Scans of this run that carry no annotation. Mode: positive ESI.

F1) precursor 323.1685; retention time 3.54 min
strong (>30%): 136.0817 164.0758
medium (5-30%): 124.0814 165.0793 182.0874
weak (<5%): 96.0875

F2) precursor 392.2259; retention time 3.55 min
strong (>30%): 98.1034 199.1505 319.1766
medium (5-30%): 86.1030 120.0867 155.1210 171.1545 235.0034 235.1200 236.9987

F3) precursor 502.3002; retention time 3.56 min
strong (>30%): 236.1329 502.2935
medium (5-30%): 137.0655 235.1492 237.1360 253.1596 306.2220 307.2062 324.2327 485.2684

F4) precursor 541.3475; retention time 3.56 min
strong (>30%): 171.1548 206.1226 541.3412
medium (5-30%): 100.0820 207.1246 277.1958 375.2787 393.2896 425.2458 539.2693

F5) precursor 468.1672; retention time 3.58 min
strong (>30%): 206.1226 236.1331 455.2566
medium (5-30%): 137.0659 205.1395 250.1496 277.1939 307.2054 324.2319 352.0805

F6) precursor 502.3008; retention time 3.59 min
strong (>30%): 236.1327 502.2935
medium (5-30%): 137.0658 235.1489 237.1353 250.1488 306.2213 307.2066 324.2318 485.2665

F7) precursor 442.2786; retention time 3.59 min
strong (>30%): 147.0496 204.1070 206.1225 277.1953 294.2219
medium (5-30%): 107.0549 205.1376 207.1256 440.2556 442.2723

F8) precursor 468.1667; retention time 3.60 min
strong (>30%): 206.1220 455.2576 468.1598
medium (5-30%): 137.0654 149.0645 177.0607 236.1335 250.1487 324.2332
weak (<5%): 294.2233

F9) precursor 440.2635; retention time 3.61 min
strong (>30%): 147.0497 201.0601 206.1228 323.0944
medium (5-30%): 107.0552 204.1065 207.1257 256.0653 277.1947 294.2227

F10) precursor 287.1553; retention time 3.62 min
strong (>30%): 108.0507 215.1302
medium (5-30%): 92.0560 130.0695 137.0664 156.0171 158.0631 216.1358 229.0758 247.0870

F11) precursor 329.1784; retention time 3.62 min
strong (>30%): 151.0548 152.0758 170.0872 282.1485
medium (5-30%): 110.0748 123.0527 124.0809 149.0657 161.0660 259.1175

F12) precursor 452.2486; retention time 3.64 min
strong (>30%): 100.0819 146.0867
medium (5-30%): 86.1033 147.0884 156.0710 213.1643 241.1597 259.1698

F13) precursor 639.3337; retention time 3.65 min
strong (>30%): 236.1166 263.1433 295.1690 313.1792 323.1642 331.1902 341.1734
medium (5-30%): 116.0764 218.1068 265.1589

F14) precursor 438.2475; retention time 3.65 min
strong (>30%): 147.0495 204.1068
medium (5-30%): 205.1091 206.1234 275.1790 292.2054 323.0941 363.2027 435.2218 436.2271

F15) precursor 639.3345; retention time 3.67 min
strong (>30%): 236.1174 263.1432 313.1798 331.1903 349.2002 377.1951
medium (5-30%): 116.0767 295.1687 323.1646 341.1740

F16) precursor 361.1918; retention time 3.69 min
strong (>30%): 289.1664 361.1876
medium (5-30%): 290.1696

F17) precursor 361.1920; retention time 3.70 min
strong (>30%): 289.1664
medium (5-30%): 290.1715
weak (<5%): 131.0895

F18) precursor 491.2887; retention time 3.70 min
strong (>30%): 145.0663 199.1487
medium (5-30%): 86.1025 98.1028 99.0612 116.0769 120.0871 171.1536 227.1433 263.1447

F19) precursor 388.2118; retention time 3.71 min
strong (>30%): 116.0755 120.0868 182.0541 194.0544 278.9916 372.1920 386.1894
medium (5-30%): 103.0609 121.1058 265.0928

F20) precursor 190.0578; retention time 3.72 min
strong (>30%): 116.0556 144.0498 162.0603
medium (5-30%): 89.0450 145.0533

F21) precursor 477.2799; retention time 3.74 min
strong (>30%): 120.0867 187.1494 263.1436
medium (5-30%): 116.0764 126.0276 147.1222 188.1522 193.1276 215.1440 354.2319

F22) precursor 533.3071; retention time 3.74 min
strong (>30%): 116.0770 120.0863 132.0716 225.1647 245.1543 253.1586 263.1436 273.1490
medium (5-30%): 243.1740 531.2477

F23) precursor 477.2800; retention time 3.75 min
strong (>30%): 116.0766 120.0866 187.1492
medium (5-30%): 86.1030 121.0906 142.1283 188.1527 215.1441 263.1440 354.2322

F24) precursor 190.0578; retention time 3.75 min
strong (>30%): 116.0551 144.0500 162.0604
medium (5-30%): 89.0441 145.0524 163.0649

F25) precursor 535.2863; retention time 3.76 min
strong (>30%): 116.0769 120.0863 132.0709 225.1650 245.1542 263.1436 273.1488
medium (5-30%): 86.1029 246.1574 253.1593

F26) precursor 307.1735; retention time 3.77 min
strong (>30%): 124.0813 162.0613 164.0769
medium (5-30%): 105.0761 136.0810 138.0970 145.1070 166.0920 176.0896 229.0622

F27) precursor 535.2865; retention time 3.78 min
strong (>30%): 116.0764 120.0865 132.0714 225.1654 245.1539 263.1439 273.1495
medium (5-30%): 86.1025 253.1588 533.2615

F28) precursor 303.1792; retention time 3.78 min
strong (>30%): 180.1072
medium (5-30%): 96.0870 120.0866 121.0938 124.0818 138.0971 162.0611 181.1115
weak (<5%): 147.1211

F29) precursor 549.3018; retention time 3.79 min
strong (>30%): 146.0868 259.1695 263.1433 287.1645
medium (5-30%): 100.0820 116.0765 120.0868 239.1797 260.1737 267.1748

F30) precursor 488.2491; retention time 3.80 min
strong (>30%): 166.0553
medium (5-30%): 108.0506 120.0864 122.0658 126.0610 138.0605 167.0585 170.1223 295.1700
weak (<5%): 341.1745

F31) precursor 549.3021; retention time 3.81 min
strong (>30%): 146.0868 259.1698 263.1440 287.1641
medium (5-30%): 100.0820 116.0764 120.0865 239.1806 260.1725 264.1465

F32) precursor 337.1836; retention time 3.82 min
strong (>30%): 164.0761
medium (5-30%): 124.0813 136.0811 165.0802 182.0863

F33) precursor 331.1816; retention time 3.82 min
strong (>30%): 259.1560 331.1767
medium (5-30%): 260.1600

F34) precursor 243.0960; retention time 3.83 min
strong (>30%): 172.0925 198.0712 216.0817 243.0924
medium (5-30%): 130.0707 145.0814 170.0764 173.0951 199.0737 200.0865

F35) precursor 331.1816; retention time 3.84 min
strong (>30%): 259.1561 331.1769
medium (5-30%): 251.1856 260.1589 269.1946
weak (<5%): 241.2003 287.2051

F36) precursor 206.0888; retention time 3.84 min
strong (>30%): 128.0553 146.0654
medium (5-30%): 132.0502 147.0689

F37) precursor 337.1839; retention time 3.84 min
strong (>30%): 164.0762
medium (5-30%): 119.0894 124.0807 136.0814 165.0792 180.1097 182.0861 276.0727 276.2000
weak (<5%): 120.0862

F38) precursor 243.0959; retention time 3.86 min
strong (>30%): 172.0924 198.0712 216.0818
medium (5-30%): 103.0597 130.0712 145.0820 170.0761 173.0947 199.0742 200.0874

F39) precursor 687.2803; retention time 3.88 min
strong (>30%): 343.1691 464.2198 466.2382 589.3038 590.3083 687.2705
medium (5-30%): 344.1742 465.2253 467.2429 563.2888

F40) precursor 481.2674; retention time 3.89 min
strong (>30%): 85.0353 126.0277 231.1633 356.2475 481.2611
medium (5-30%): 149.1386 167.1488 269.1801 302.1465 357.2515

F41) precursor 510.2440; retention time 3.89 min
strong (>30%): 357.2283 510.2372
medium (5-30%): 188.0407 215.1309 260.0605 273.1717 331.2137 358.2335 376.1445 434.1862

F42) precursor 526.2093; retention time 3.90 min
strong (>30%): 526.2019
medium (5-30%): 218.1075
weak (<5%): 180.1086 200.0966 219.1097 228.0896 313.1808 331.1879 410.1176 524.1848

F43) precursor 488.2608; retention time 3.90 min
strong (>30%): 166.0571 180.0381 238.0791
medium (5-30%): 108.0177 126.0261 145.0665 152.0424 206.1225 239.0803
weak (<5%): 156.0815

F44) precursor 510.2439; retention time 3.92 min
strong (>30%): 357.2285 510.2369
medium (5-30%): 157.9931 188.0414 215.1310 260.0598 273.1711 331.2146 358.2314 376.1446

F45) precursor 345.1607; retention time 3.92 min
strong (>30%): 273.1346 345.1564
medium (5-30%): 119.0917 147.0860 147.1192 166.0914 184.1010 215.1286 274.1372 287.1502

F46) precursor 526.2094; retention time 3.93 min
strong (>30%): 526.2024
medium (5-30%): 180.1080 218.1095
weak (<5%): 120.0855 126.0275 130.0723 162.0638 206.1225 331.1874 481.2704

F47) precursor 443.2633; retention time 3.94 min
strong (>30%): 206.1227 295.2060
medium (5-30%): 107.0553 130.1286 207.1254 277.1950 278.1800 296.2098
weak (<5%): 149.0654 443.2585

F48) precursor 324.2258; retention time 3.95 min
strong (>30%): 86.1031 105.0763 131.0912 133.1067 147.1223 149.1024 175.1175
medium (5-30%): 91.0606 119.0914 193.1272

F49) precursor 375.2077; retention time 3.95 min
strong (>30%): 303.1820 375.2023
medium (5-30%): 304.1847

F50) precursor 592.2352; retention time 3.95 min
strong (>30%): 209.1378 333.2246 351.2355 476.2479
medium (5-30%): 126.0282 210.1406 343.1703 352.2385 458.2391 477.2528

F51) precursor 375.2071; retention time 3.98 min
strong (>30%): 303.1823 375.2023
medium (5-30%): 304.1849

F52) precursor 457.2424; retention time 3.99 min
strong (>30%): 126.0964 144.1081 206.1221 309.1837
medium (5-30%): 107.0557 120.0875 143.1241 187.1477 291.1748 292.1593

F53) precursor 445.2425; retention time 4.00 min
strong (>30%): 137.0652 250.1483 267.1752
medium (5-30%): 72.0880 138.0681 179.0752 206.1224 251.1516 268.1788 445.2361

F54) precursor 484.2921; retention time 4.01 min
strong (>30%): 156.0815 206.1218 318.2202 336.2327 438.2993 482.2872
medium (5-30%): 110.0777 180.1080 302.9909 359.1636

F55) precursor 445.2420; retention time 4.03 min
strong (>30%): 137.0650 250.1485 267.1751
medium (5-30%): 138.0687 140.0764 179.0752 206.1230 251.1536 253.1591 268.1786

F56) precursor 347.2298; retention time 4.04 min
strong (>30%): 159.1233 273.1721 345.1917
medium (5-30%): 105.0769 145.1072 157.1065 161.1383 253.2005 311.2047 329.2160

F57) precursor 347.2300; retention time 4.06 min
strong (>30%): 273.1720 345.1922
medium (5-30%): 274.1758

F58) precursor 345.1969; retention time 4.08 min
strong (>30%): 273.1721 345.1924
medium (5-30%): 274.1755

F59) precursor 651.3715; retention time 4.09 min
strong (>30%): 264.1283 282.1383 311.1799 339.1747 341.1910 359.1996 369.1842 387.1961 405.2065
medium (5-30%): 395.2212

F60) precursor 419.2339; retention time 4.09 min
strong (>30%): 347.2083 419.2295
medium (5-30%): 348.2128
weak (<5%): 162.0620

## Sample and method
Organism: Mus musculus
MS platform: impact
Study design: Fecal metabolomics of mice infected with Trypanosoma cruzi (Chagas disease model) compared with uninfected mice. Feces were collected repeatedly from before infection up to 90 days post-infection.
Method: LC-MS C18 positive ESI, maXis Impact
Extract: 50% methanol
Infection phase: post
Time: day 90 post-infection
Latitude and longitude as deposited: 32.84 N, 117.26 W
Health: Chagas disease (infected)
Treatment: Trypanosoma cruzi infection (CL+Luc)
Material: feces
Keywords: Chagas, fecal, Trypanosoma cruzi
Repository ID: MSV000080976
